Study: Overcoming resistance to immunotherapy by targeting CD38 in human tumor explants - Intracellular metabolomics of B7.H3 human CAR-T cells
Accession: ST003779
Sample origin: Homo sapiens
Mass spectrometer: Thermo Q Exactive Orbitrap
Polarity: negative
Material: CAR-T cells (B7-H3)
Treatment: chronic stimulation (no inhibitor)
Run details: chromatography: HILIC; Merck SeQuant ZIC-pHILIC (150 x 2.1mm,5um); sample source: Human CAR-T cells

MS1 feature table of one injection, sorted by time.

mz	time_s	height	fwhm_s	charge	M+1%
230.104	17	1.5e5	5	-	-
255.099	17	1.4e5	6	-	-
132.056	18	1.3e6	6	-	-
121.052	18	8.7e5	6	-	-
122.036	18	6.6e5	7	-	-
130.041	18	4.6e5	6	-	-
118.041	18	4.5e5	6	-	-
160.051	18	2.5e5	6	-	-
133.040	18	2.0e5	6	-	-
146.036	18	1.9e5	6	-	-
191.057	18	1.9e5	7	-	-
144.056	18	1.8e5	6	-	-
146.072	18	1.7e5	6	-	-
160.063	18	1.6e5	6	-	-
191.093	18	1.4e5	6	-	-
135.945	32	4.8e5	64	-	-
133.052	35	1.3e6	5	-	-
122.036	35	1.3e6	5	-	-
118.041	35	1.2e6	5	-	-
157.052	35	1.2e6	5	-	-
134.036	35	1.2e6	5	-	-
130.041	35	1.1e6	5	-	-
159.067	35	9.3e5	5	-	-
175.062	35	9.3e5	5	-	-
136.051	35	9.0e5	5	-	-
120.056	35	8.2e5	5	-	-
147.067	35	7.9e5	5	-	-
177.078	35	6.8e5	5	-	-
186.078	35	6.7e5	5	-	-
189.078	35	6.3e5	5	-	-
150.067	35	6.0e5	5	-	-
162.067	35	6.0e5	5	-	-
370.869	35	5.8e5	5	-	-
292.891	35	5.3e5	5	-	-
202.073	35	5.3e5	5	-	-
198.078	35	5.2e5	5	-	-
216.089	35	5.2e5	5	-	-
172.063	35	5.2e5	5	-	-
160.051	35	5.2e5	5	-	-
119.025	35	5.2e5	5	-	-
187.062	35	5.1e5	5	-	-
121.040	35	5.0e5	5	-	-
105.046	35	4.7e5	5	-	-
161.047	35	4.7e5	5	-	-
310.902	35	4.6e5	5	-	-
144.056	35	4.6e5	5	-	-
210.078	35	4.6e5	5	-	-
214.073	35	4.4e5	5	-	-
135.067	35	4.4e5	5	-	-
173.046	35	4.1e5	5	-	-
200.094	35	4.0e5	5	-	-
184.062	35	4.0e5	5	-	-
201.078	35	3.9e5	5	-	-
149.046	35	3.9e5	5	-	-
173.083	35	3.7e5	5	-	-
146.072	35	3.7e5	5	-	-
146.036	35	3.6e5	5	-	-
228.089	35	3.6e5	5	-	-
108.020	35	3.5e5	5	-	-
137.035	35	3.3e5	5	-	-
164.046	35	3.2e5	5	-	-
225.089	35	3.1e5	5	-	-
116.025	35	3.1e5	5	-	-
237.089	35	3.1e5	5	-	-
125.035	35	3.1e5	5	-	-
179.057	35	3.0e5	5	-	-
233.924	35	2.9e5	5	-	-
138.067	35	2.9e5	5	-	-
183.067	35	2.8e5	5	-	-
108.056	35	2.8e5	5	-	-
159.031	35	2.8e5	14	-	-
196.062	35	2.8e5	5	-	-
191.057	35	2.8e5	5	-	-
255.099	35	2.7e5	5	-	-
205.073	35	2.7e5	5	-	-
166.061	35	2.7e5	5	-	-
190.073	35	2.7e5	5	-	-
212.094	35	2.6e5	5	-	-
185.083	35	2.6e5	5	-	-
174.067	35	2.6e5	5	-	-
135.056	35	2.6e5	5	-	-
213.089	35	2.6e5	5	-	-
241.084	35	2.5e5	5	-	-
191.093	35	2.5e5	5	-	-
178.062	35	2.5e5	5	-	-
200.057	35	2.5e5	5	-	-
243.099	35	2.4e5	5	-	-
199.062	35	2.4e5	5	-	-
152.046	35	2.3e5	5	-	-
174.078	35	2.2e5	5	-	-
230.104	35	2.2e5	5	-	-
156.056	35	2.2e5	11	-	-
242.104	35	2.2e5	5	-	-
215.105	35	2.2e5	6	-	-
203.093	35	2.2e5	6	-	-
211.073	35	2.2e5	5	-	-
164.083	35	2.1e5	5	-	-
176.083	35	2.1e5	5	-	-
169.052	35	2.1e5	5	-	-
176.046	35	2.0e5	5	-	-
218.068	35	2.0e5	5	-	-
229.084	35	2.0e5	6	-	-
204.089	35	2.0e5	6	-	-
193.073	35	2.0e5	5	-	-
226.073	35	2.0e5	5	-	-
232.084	35	2.0e5	6	-	-
188.057	35	1.9e5	5	-	-
148.062	35	1.9e5	7	-	-
155.036	35	1.9e5	5	-	-
151.051	35	1.9e5	5	-	-
142.041	35	1.9e5	6	-	-
161.083	35	1.9e5	5	-	-
147.031	35	1.9e5	5	-	-
239.104	35	1.8e5	6	-	-
162.078	35	1.8e5	7	-	-
143.036	35	1.8e5	6	-	-
240.089	35	1.8e5	6	-	-
224.094	35	1.8e5	7	-	-
160.063	35	1.7e5	5	-	-
139.051	35	1.7e5	5	-	-
257.115	35	1.7e5	7	-	-
267.099	35	1.7e5	5	-	-
199.073	35	1.7e5	6	-	-
165.078	35	1.7e5	5	-	-
172.051	35	1.7e5	6	-	-
117.021	35	1.6e5	5	-	-
135.020	35	1.6e5	5	-	-
151.062	35	1.6e5	8	-	-
223.073	35	1.6e5	5	-	-
203.057	35	1.6e5	5	-	-
140.046	35	1.5e5	7	-	-
217.073	35	1.5e5	5	-	-
215.093	35	1.5e5	6	-	-
134.072	35	1.5e5	5	-	-
188.093	35	1.5e5	5	-	-
234.921	35	1.4e5	9	-	-
138.031	35	1.4e5	5	-	-
219.088	35	1.4e5	4	-	-
149.083	35	1.4e5	5	-	-
108.020	42	3.8e5	5	-	-
370.869	46	1.7e5	7	-	-
292.891	46	1.5e5	18	-	-
132.056	53	1.0e6	14	-	-
121.052	53	6.5e5	11	-	-
125.035	53	1.9e5	11	-	-
179.057	53	1.9e5	5	-	-
200.094	53	1.5e5	15	-	-
146.072	53	1.5e5	14	-	-
145.052	70	1.1e6	8	-	-
121.052	70	1.0e6	8	-	-
148.051	70	9.2e5	8	-	-
163.062	70	9.1e5	8	-	-
171.067	70	7.8e5	7	-	-
133.052	70	7.4e5	8	-	-
118.041	70	6.6e5	7	-	-
175.062	70	6.3e5	7	-	-
130.041	70	5.9e5	5	-	-
147.067	70	4.6e5	8	-	-
159.067	70	4.6e5	8	-	-
119.025	70	4.0e5	8	-	-
189.078	70	4.0e5	7	-	-
177.078	70	4.0e5	7	-	-
186.078	70	3.9e5	7	-	-
187.062	70	3.8e5	7	-	-
150.067	70	3.7e5	10	-	-
202.073	70	3.7e5	8	-	-
162.067	70	3.4e5	8	-	-
160.051	70	3.3e5	8	-	-
214.073	70	3.0e5	7	-	-
198.078	70	2.9e5	8	-	-
216.088	70	2.9e5	7	-	-
135.067	70	2.7e5	11	-	-
164.046	70	2.6e5	8	-	-
201.078	70	2.4e5	8	-	-
133.040	70	2.3e5	8	-	-
200.094	70	2.2e5	8	-	-
173.083	70	2.2e5	8	-	-
210.078	70	2.2e5	7	-	-
228.089	70	2.1e5	7	-	-
166.061	70	2.1e5	8	-	-
144.056	70	2.1e5	10	-	-
190.073	70	2.1e5	9	-	-
191.057	70	2.1e5	8	-	-
255.099	70	2.0e5	7	-	-
138.067	70	1.9e5	8	-	-
205.073	70	1.9e5	9	-	-
225.089	70	1.9e5	8	-	-
176.046	70	1.9e5	8	-	-
146.072	70	1.8e5	10	-	-
212.094	70	1.8e5	7	-	-
310.901	70	1.8e5	7	-	-
184.062	70	1.8e5	10	-	-
292.891	70	1.7e5	7	-	-
191.093	70	1.7e5	7	-	-
174.067	70	1.7e5	9	-	-
204.089	70	1.6e5	7	-	-
241.084	70	1.6e5	7	-	-
230.104	70	1.6e5	8	-	-
243.099	70	1.6e5	9	-	-
242.104	70	1.5e5	5	-	-
218.068	70	1.5e5	15	-	-
203.093	70	1.5e5	11	-	-
213.089	70	1.4e5	9	-	-
232.083	70	1.4e5	9	-	-
161.083	70	1.4e5	7	-	-
226.073	70	1.4e5	7	-	-
135.031	70	1.4e5	17	-	-
136.051	74	7.1e5	8	-	-
108.020	74	3.8e5	8	-	-
179.057	74	3.1e5	9	-	-
125.035	74	2.8e5	8	-	-
152.046	74	2.7e5	8	-	-
178.062	74	2.0e5	9	-	-
140.046	74	1.6e5	8	-	-
139.051	74	1.5e5	8	-	-
145.052	81	1.0e6	5	-	-
121.052	81	1.0e6	5	-	-
148.051	81	8.6e5	5	-	-
163.062	81	8.3e5	5	-	-
232.924	81	6.2e5	6	-	-
171.067	81	5.5e5	6	-	-
175.062	81	5.1e5	5	-	-
118.041	81	4.1e5	6	-	-
189.078	81	3.5e5	5	-	-
177.078	81	3.3e5	5	-	-
125.035	81	3.1e5	5	-	-
202.073	81	3.0e5	5	-	-
179.057	81	2.7e5	5	-	-
216.089	81	2.2e5	5	-	-
135.067	81	2.2e5	5	-	-
173.083	81	2.1e5	6	-	-
138.067	81	2.1e5	5	-	-
200.094	81	2.0e5	5	-	-
160.063	81	1.9e5	5	-	-
184.062	81	1.9e5	5	-	-
191.057	81	1.9e5	5	-	-
225.089	81	1.8e5	6	-	-
107.044	81	1.7e5	6	-	-
144.056	81	1.6e5	5	-	-
146.072	81	1.6e5	5	-	-
178.062	81	1.6e5	5	-	-
193.073	81	1.5e5	5	-	-
190.073	81	1.5e5	5	-	-
151.062	81	1.4e5	5	-	-
134.072	81	1.4e5	6	-	-
160.062	91	1.8e5	7	-	-
109.040	92	1.3e6	11	1	6
132.056	92	1.2e6	8	1	7
121.052	92	9.1e5	8	-	-
145.052	92	9.1e5	9	1	8
163.062	92	8.8e5	8	1	6
134.036	92	8.4e5	19	-	-
148.051	92	8.3e5	8	1	8
136.051	92	6.9e5	7	-	-
83.025	92	5.8e5	113	-	-
175.062	92	5.7e5	8	-	-
133.052	92	5.4e5	9	-	-
159.067	92	4.1e5	9	-	-
147.067	92	3.8e5	9	-	-
150.067	92	3.7e5	8	-	-
108.020	92	3.7e5	7	-	-
202.073	92	3.5e5	8	-	-
179.057	92	3.4e5	7	-	-
161.047	92	3.3e5	8	-	-
162.067	92	3.3e5	8	-	-
186.078	92	3.3e5	8	-	-
189.078	92	3.2e5	8	-	-
187.062	92	2.9e5	9	-	-
172.062	92	2.7e5	9	-	-
95.025	92	2.7e5	8	-	-
125.035	92	2.7e5	7	-	-
173.046	92	2.6e5	11	-	-
214.073	92	2.6e5	9	-	-
216.088	92	2.5e5	8	-	-
137.035	92	2.4e5	9	-	-
166.061	92	2.4e5	8	-	-
120.020	92	2.3e5	23	-	-
164.046	92	2.3e5	8	-	-
135.067	92	2.2e5	8	-	-
152.046	92	2.2e5	9	-	-
228.089	92	2.2e5	8	-	-
138.067	92	2.1e5	8	-	-
191.057	92	2.0e5	8	-	-
123.020	92	2.0e5	9	-	-
144.056	92	1.9e5	9	-	-
190.073	92	1.9e5	8	-	-
178.062	92	1.9e5	9	-	-
200.057	92	1.7e5	11	-	-
138.031	92	1.6e5	7	-	-
176.046	92	1.6e5	15	-	-
218.068	92	1.6e5	7	-	-
241.084	92	1.6e5	16	-	-
193.073	92	1.5e5	20	-	-
205.073	92	1.5e5	20	-	-
255.099	92	1.5e5	7	-	-
171.067	93	6.6e5	8	-	-
130.041	93	4.3e5	8	-	-
210.078	93	2.0e5	9	-	-
136.015	93	1.7e5	106	-	-
146.072	93	1.6e5	8	-	-
183.067	93	1.6e5	8	-	-
212.094	93	1.5e5	9	-	-
133.040	93	1.5e5	11	-	-
773.536	94	8.0e5	12	1	77
745.504	94	4.0e5	9	-	-
909.551	94	3.3e5	13	1	43
911.566	94	2.9e5	10	1	44
771.521	94	2.9e5	10	-	-
465.304	94	2.8e5	8	1	41
819.520	94	2.7e5	8	1	42
836.547	94	2.4e5	13	1	45
865.506	94	2.3e5	9	1	61
821.534	94	1.5e5	6	-	-
883.537	95	1.1e6	10	1	47
861.552	95	6.3e5	12	1	57
786.531	95	2.9e5	13	1	45
814.562	95	1.7e5	14	-	-
867.519	95	1.6e5	8	1	47
907.535	95	1.6e5	7	1	68
833.519	95	1.5e5	14	-	-
722.514	96	1.3e6	17	1	47
746.513	96	9.6e5	14	1	60
772.531	96	5.1e5	14	-	-
826.561	96	5.0e5	17	-	-
489.277	96	4.3e5	9	1	31
697.293	96	3.3e5	9	1	38
894.588	96	3.1e5	14	-	-
720.499	96	2.9e5	14	1	35
834.529	96	2.8e5	10	1	62
788.550	96	2.4e5	13	-	-
804.578	96	2.4e5	23	-	-
812.547	96	2.4e5	10	1	47
853.583	96	2.4e5	16	-	-
810.531	96	2.3e5	13	1	57
767.546	96	2.3e5	17	-	-
896.603	96	2.2e5	12	-	-
857.521	96	1.6e5	13	1	69
790.540	96	1.6e5	23	1	59
797.536	96	1.5e5	9	1	71
870.589	98	7.0e5	16	-	-
421.226	98	6.1e5	13	1	22
844.573	98	4.9e5	17	-	-
828.577	98	4.2e5	18	-	-
764.526	98	3.8e5	17	1	57
859.536	98	2.2e5	15	1	73
850.564	98	1.9e5	17	-	-
303.232	98	1.9e5	18	-	-
165.040	99	1.3e6	13	-	-
854.594	99	5.1e5	16	1	64
821.576	99	5.0e5	21	1	41
742.540	99	4.3e5	19	1	58
473.282	99	1.8e5	9	-	-
149.009	99	1.7e5	12	-	-
740.524	99	1.4e5	18	-	-
818.557	100	8.4e5	18	-	-
313.077	100	7.2e5	15	1	23
792.541	100	6.3e5	20	-	-
842.558	100	6.3e5	18	-	-
866.558	100	3.0e5	16	-	-
724.526	100	3.0e5	19	1	39
892.573	100	2.2e5	16	1	56
485.280	100	2.1e5	13	-	-
311.295	100	1.9e5	12	-	-
921.320	100	1.7e5	8	-	-
762.549	100	1.6e5	21	-	-
880.609	100	1.6e5	15	-	-
868.573	101	8.0e5	16	1	50
671.143	101	6.6e5	12	1	30
750.547	101	5.6e5	17	1	42
766.542	101	4.6e5	17	-	-
353.200	101	3.7e5	14	-	-
871.593	101	3.5e5	16	1	78
269.248	101	2.1e5	16	-	-
830.592	101	1.8e5	20	1	48
895.592	101	1.6e5	16	-	-
726.545	101	1.6e5	18	-	-
441.252	101	1.6e5	14	-	-
281.248	102	1.1e6	16	-	-
820.572	102	1.1e6	21	-	-
309.173	102	5.7e5	12	-	-
279.163	102	4.6e5	10	-	-
315.136	102	3.0e5	10	-	-
845.578	102	2.7e5	14	-	-
397.226	102	2.6e5	13	-	-
878.594	102	2.1e5	13	1	52
907.305	102	1.8e5	7	-	-
852.579	103	5.2e5	20	-	-
819.561	103	4.3e5	20	-	-
323.168	103	4.1e5	13	-	-
183.011	103	3.7e5	12	-	-
793.545	103	3.7e5	18	-	-
827.565	103	3.4e5	15	-	-
79.957	103	2.9e5	7	-	-
843.562	103	2.9e5	15	-	-
776.557	103	2.6e5	19	-	-
806.593	103	2.5e5	18	1	44
867.562	103	2.0e5	13	-	-
74.737	103	1.8e5	8	-	-
279.232	103	1.8e5	14	-	-
305.247	103	1.7e5	6	-	-
